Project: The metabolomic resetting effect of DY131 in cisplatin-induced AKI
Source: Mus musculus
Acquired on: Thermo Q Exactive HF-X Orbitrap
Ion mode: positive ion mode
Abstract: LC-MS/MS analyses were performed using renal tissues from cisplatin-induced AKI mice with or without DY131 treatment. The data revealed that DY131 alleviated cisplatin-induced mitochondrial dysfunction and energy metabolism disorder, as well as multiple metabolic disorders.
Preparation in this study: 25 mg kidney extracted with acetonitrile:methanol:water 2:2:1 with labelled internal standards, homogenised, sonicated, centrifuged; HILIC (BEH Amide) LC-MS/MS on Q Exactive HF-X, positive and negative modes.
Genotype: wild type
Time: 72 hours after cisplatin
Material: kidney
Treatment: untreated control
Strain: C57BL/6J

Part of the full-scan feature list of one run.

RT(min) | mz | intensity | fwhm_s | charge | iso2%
6.54 | 104.1 | 9.9e6 | 5 | 1 | -
6.54 | 86.1 | 2.3e6 | 5 | - | -
6.54 | 87.0 | 2.0e6 | 5 | - | -
6.56 | 276.2 | 6.6e5 | 4 | - | -
6.56 | 112.1 | 4.0e5 | 6 | - | -
6.57 | 267.1 | 8.6e5 | 5 | 1 | -
6.57 | 110.1 | 4.5e5 | 5 | - | -
6.57 | 216.1 | 4.4e5 | 5 | - | -
6.59 | 147.1 | 4.5e7 | 6 | 1 | -
6.59 | 130.0 | 2.6e7 | 6 | 1 | -
6.59 | 84.0 | 5.2e6 | 3 | 1 | -
6.59 | 169.1 | 4.0e6 | 5 | - | -
6.59 | 171.1 | 2.7e6 | 6 | 1 | -
6.59 | 185.0 | 1.3e6 | 6 | - | -
6.59 | 261.1 | 1.2e6 | 5 | - | -
6.59 | 101.1 | 9.3e5 | 7 | - | -
6.59 | 191.0 | 7.1e5 | 7 | - | -
6.59 | 228.1 | 4.6e5 | 14 | - | -
6.59 | 316.2 | 4.3e5 | 4 | - | -
6.60 | 244.1 | 1.2e6 | 5 | - | -
6.60 | 283.1 | 1.1e6 | 5 | 1 | -
6.60 | 299.1 | 7.5e5 | 5 | 1 | 11
6.64 | 146.1 | 3.2e7 | 4 | - | -
6.64 | 106.0 | 1.2e6 | 6 | 1 | -
6.67 | 176.1 | 9.1e5 | 4 | 1 | -
6.68 | 133.1 | 2.4e6 | 6 | 1 | -
6.68 | 128.1 | 5.6e5 | 15 | - | -
6.70 | 136.1 | 2.4e6 | 28 | - | -
6.71 | 304.2 | 3.5e6 | 4 | 1 | -
6.71 | 170.1 | 1.8e6 | 5 | - | -
6.73 | 190.1 | 1.3e6 | 4 | - | -
6.73 | 371.1 | 8.6e5 | 5 | 1 | -
6.73 | 385.1 | 6.2e5 | 12 | - | -
6.74 | 160.1 | 1.1e8 | 4 | 1 | -
6.76 | 537.2 | 2.3e6 | 5 | 1 | -
6.77 | 258.1 | 2.8e8 | 5 | 1 | 1
6.77 | 259.1 | 2.4e7 | 5 | 1 | -
6.77 | 515.2 | 2.1e7 | 4 | 1 | 4
6.77 | 104.1 | 9.8e6 | 5 | 1 | -
6.77 | 184.1 | 3.7e6 | 5 | - | -
6.77 | 772.3 | 1.2e6 | 4 | - | -
6.77 | 125.0 | 1.1e6 | 5 | - | -
6.77 | 257.0 | 7.0e5 | 5 | - | -
6.77 | 794.3 | 6.9e5 | 4 | - | -
6.79 | 283.0 | 8.6e5 | 6 | - | -
6.79 | 553.2 | 4.2e5 | 5 | - | -
6.79 | 221.0 | 3.7e5 | 7 | - | -
6.80 | 280.1 | 7.8e6 | 6 | 1 | -
6.80 | 226.1 | 4.4e6 | 6 | 1 | 2
6.80 | 304.1 | 2.5e6 | 5 | - | -
6.80 | 296.1 | 1.7e6 | 7 | 1 | -
6.80 | 326.1 | 9.8e5 | 9 | 1 | -
6.80 | 336.1 | 7.5e5 | 5 | - | -
6.80 | 290.2 | 4.4e5 | 4 | - | -
6.80 | 362.1 | 3.9e5 | 4 | - | -
6.82 | 189.1 | 2.5e6 | 5 | - | -
6.82 | 195.1 | 8.6e5 | 4 | - | -
6.83 | 314.2 | 1.0e6 | 5 | 1 | -
6.85 | 147.1 | 3.0e6 | 6 | - | -
6.85 | 203.1 | 1.2e6 | 3 | - | -
6.85 | 243.1 | 1.2e6 | 6 | - | -
6.85 | 244.1 | 8.8e5 | 4 | - | -
6.87 | 175.1 | 3.8e5 | 5 | - | -
6.88 | 248.1 | 2.8e6 | 4 | - | -
6.88 | 235.1 | 4.2e5 | 7 | - | -
6.90 | 216.1 | 1.1e7 | 4 | 1 | 1
6.90 | 176.1 | 3.0e6 | 6 | 1 | 1
6.90 | 255.1 | 2.9e6 | 4 | 1 | -
6.90 | 159.1 | 1.6e6 | 6 | - | -
6.90 | 304.2 | 9.9e5 | 4 | 1 | -
6.90 | 238.0 | 8.2e5 | 5 | - | -
6.90 | 198.1 | 4.8e5 | 6 | - | -
6.90 | 332.2 | 4.5e5 | 4 | - | -
6.91 | 574.1 | 5.8e5 | 4 | - | -
6.94 | 290.2 | 5.3e6 | 4 | 1 | -
6.94 | 84.0 | 1.6e6 | 4 | - | -
6.94 | 288.1 | 3.7e5 | 4 | 1 | -
6.96 | 229.1 | 1.2e6 | 5 | 1 | -
6.97 | 148.1 | 1.8e8 | 5 | 1 | 1
6.97 | 130.0 | 3.5e7 | 5 | 1 | -
6.97 | 84.0 | 1.9e7 | 4 | 1 | -
6.97 | 102.1 | 9.3e6 | 5 | 1 | -
6.97 | 171.1 | 3.4e6 | 5 | 1 | -
6.97 | 154.1 | 1.0e6 | 5 | - | -
6.97 | 147.6 | 4.1e5 | 6 | - | -
6.97 | 148.6 | 3.8e5 | 6 | - | -
6.99 | 786.2 | 1.7e6 | 4 | 1 | -
7.02 | 262.1 | 2.6e6 | 4 | 1 | -
7.03 | 276.1 | 1.2e7 | 4 | 1 | 2
7.03 | 175.1 | 1.8e6 | 4 | - | -
7.03 | 241.1 | 1.7e6 | 5 | 1 | -
7.06 | 174.1 | 5.8e5 | 6 | - | -
7.06 | 233.1 | 4.0e5 | 5 | - | -
7.08 | 170.1 | 3.7e6 | 38 | - | -
7.08 | 128.1 | 8.5e5 | 75 | - | -
7.08 | 124.1 | 5.9e5 | 35 | - | -
7.08 | 334.2 | 4.2e5 | 4 | 1 | -
7.11 | 247.1 | 4.1e6 | 4 | 1 | -
7.11 | 134.0 | 3.4e6 | 7 | 1 | -
7.11 | 176.1 | 9.7e5 | 4 | 1 | 11
7.11 | 269.1 | 4.7e5 | 4 | - | -
7.14 | 361.2 | 1.1e6 | 4 | 1 | -
7.14 | 384.1 | 1.0e6 | 4 | 1 | -
7.16 | 242.1 | 6.9e6 | 5 | 1 | -
7.16 | 252.1 | 5.0e5 | 5 | 1 | -
7.17 | 162.1 | 4.9e6 | 5 | 1 | -
7.17 | 304.1 | 1.6e6 | 4 | 1 | -
7.17 | 144.1 | 1.1e6 | 5 | - | -
7.17 | 233.1 | 4.8e5 | 5 | 1 | -
7.17 | 222.1 | 4.0e5 | 5 | - | -
7.17 | 116.1 | 3.8e5 | 7 | - | -
7.19 | 306.2 | 1.8e6 | 4 | 1 | 2
7.20 | 470.0 | 1.0e6 | 4 | 1 | -
7.20 | 301.1 | 3.7e5 | 6 | - | -
7.22 | 195.1 | 7.7e5 | 21 | - | -
7.22 | 219.1 | 3.8e5 | 8 | - | -
7.24 | 241.1 | 3.7e6 | 5 | - | -
7.27 | 245.1 | 1.0e6 | 4 | - | -
7.28 | 156.1 | 4.7e6 | 30 | - | -
7.28 | 261.1 | 1.8e6 | 4 | 1 | -
7.28 | 110.1 | 1.1e6 | 29 | - | -
7.28 | 286.1 | 7.3e5 | 11 | 1 | -
7.28 | 350.2 | 3.9e5 | 4 | - | -
7.28 | 344.1 | 3.8e5 | 5 | 1 | -
7.33 | 227.1 | 9.8e5 | 5 | 1 | -
7.38 | 205.1 | 5.6e6 | 5 | 1 | -
7.39 | 229.1 | 2.5e6 | 5 | 1 | 9
7.41 | 182.1 | 4.0e5 | 9 | - | -
7.46 | 562.1 | 1.2e6 | 4 | 1 | -
7.47 | 360.1 | 7.3e5 | 4 | 1 | -
7.49 | 348.1 | 7.6e6 | 3 | 1 | 2
7.49 | 143.1 | 2.9e6 | 22 | - | -
7.50 | 282.1 | 3.7e5 | 5 | 1 | -
7.52 | 347.2 | 5.4e5 | 4 | - | -
7.54 | 276.1 | 1.4e6 | 5 | 1 | -
7.55 | 241.0 | 4.0e6 | 9 | 1 | 8
7.55 | 332.1 | 2.1e6 | 4 | - | -
7.57 | 173.0 | 3.4e6 | 5 | - | -
7.57 | 204.1 | 2.4e6 | 4 | - | -
7.57 | 99.0 | 1.9e6 | 4 | - | -
7.57 | 138.1 | 1.4e6 | 4 | 1 | -
7.57 | 186.1 | 1.2e6 | 4 | 1 | -
7.57 | 140.0 | 1.2e6 | 6 | - | -
7.57 | 333.1 | 8.7e5 | 5 | 1 | -
7.57 | 608.1 | 5.9e5 | 4 | 1 | -
7.57 | 144.1 | 5.0e5 | 5 | - | -
7.57 | 96.0 | 4.6e5 | 6 | - | -
7.57 | 345.0 | 3.7e5 | 4 | - | -
7.60 | 261.1 | 1.1e6 | 4 | 1 | 13
7.61 | 664.1 | 2.5e6 | 4 | 1 | 6
7.72 | 247.1 | 9.0e6 | 7 | 1 | 1
7.72 | 136.1 | 3.0e6 | 66 | - | -
7.72 | 345.1 | 2.0e6 | 5 | 1 | -
7.72 | 180.1 | 1.7e6 | 4 | - | -
7.72 | 363.1 | 3.9e5 | 5 | - | -
7.72 | 110.1 | 3.9e5 | 19 | - | -
7.74 | 489.1 | 1.9e6 | 4 | 1 | -
7.80 | 358.1 | 3.4e6 | 5 | 1 | -
7.80 | 137.0 | 3.3e6 | 6 | 1 | 2
7.80 | 349.1 | 2.1e6 | 6 | 1 | -
7.80 | 586.2 | 6.9e5 | 5 | 1 | 9
7.82 | 237.1 | 4.8e5 | 9 | 1 | -
7.83 | 405.0 | 4.4e5 | 7 | 1 | -
7.88 | 284.1 | 4.7e5 | 6 | 1 | -
7.97 | 180.0 | 1.1e6 | 13 | 1 | -
7.97 | 112.1 | 6.5e5 | 7 | - | -
7.97 | 324.1 | 6.4e5 | 6 | 1 | -
8.01 | 428.0 | 1.0e6 | 6 | 1 | 3
8.02 | 234.1 | 7.3e6 | 5 | 1 | -
8.02 | 123.1 | 3.4e6 | 6 | - | -
8.05 | 142.0 | 1.1e7 | 7 | - | -
8.05 | 277.1 | 6.8e5 | 4 | 1 | -
8.05 | 248.1 | 6.3e5 | 6 | 1 | -
8.07 | 283.0 | 6.7e5 | 6 | - | -
8.07 | 327.1 | 4.8e5 | 5 | 1 | -
8.10 | 184.1 | 3.7e5 | 7 | - | -
8.12 | 335.1 | 1.2e6 | 7 | 1 | -
8.12 | 223.1 | 8.0e5 | 6 | 1 | -
8.12 | 290.1 | 6.6e5 | 5 | - | -
8.12 | 305.1 | 4.3e5 | 5 | 1 | -
8.21 | 247.1 | 6.9e6 | 7 | 1 | -
8.29 | 184.1 | 1.0e8 | 8 | 1 | 1
8.29 | 125.0 | 5.9e5 | 8 | - | -
8.29 | 86.1 | 4.4e5 | 9 | - | -
8.30 | 262.0 | 3.7e6 | 11 | 1 | 4
8.30 | 367.1 | 1.7e6 | 6 | 1 | -
8.30 | 206.1 | 6.3e5 | 8 | - | -
8.30 | 104.1 | 5.0e5 | 47 | - | -
8.32 | 286.1 | 4.6e5 | 11 | - | -
8.32 | 319.2 | 4.4e5 | 6 | - | -
8.33 | 338.1 | 6.0e5 | 7 | - | -
8.40 | 389.1 | 7.2e5 | 6 | 1 | -
8.49 | 234.1 | 3.2e6 | 7 | 1 | -
8.49 | 123.1 | 2.0e6 | 19 | - | -
8.50 | 143.1 | 5.3e5 | 5 | - | -
8.52 | 203.1 | 1.4e6 | 7 | 1 | -
8.52 | 345.1 | 7.4e5 | 7 | 1 | 5
8.52 | 195.1 | 5.2e5 | 9 | 1 | -
8.54 | 243.1 | 3.4e6 | 7 | 1 | -
8.54 | 145.1 | 4.4e5 | 8 | - | -
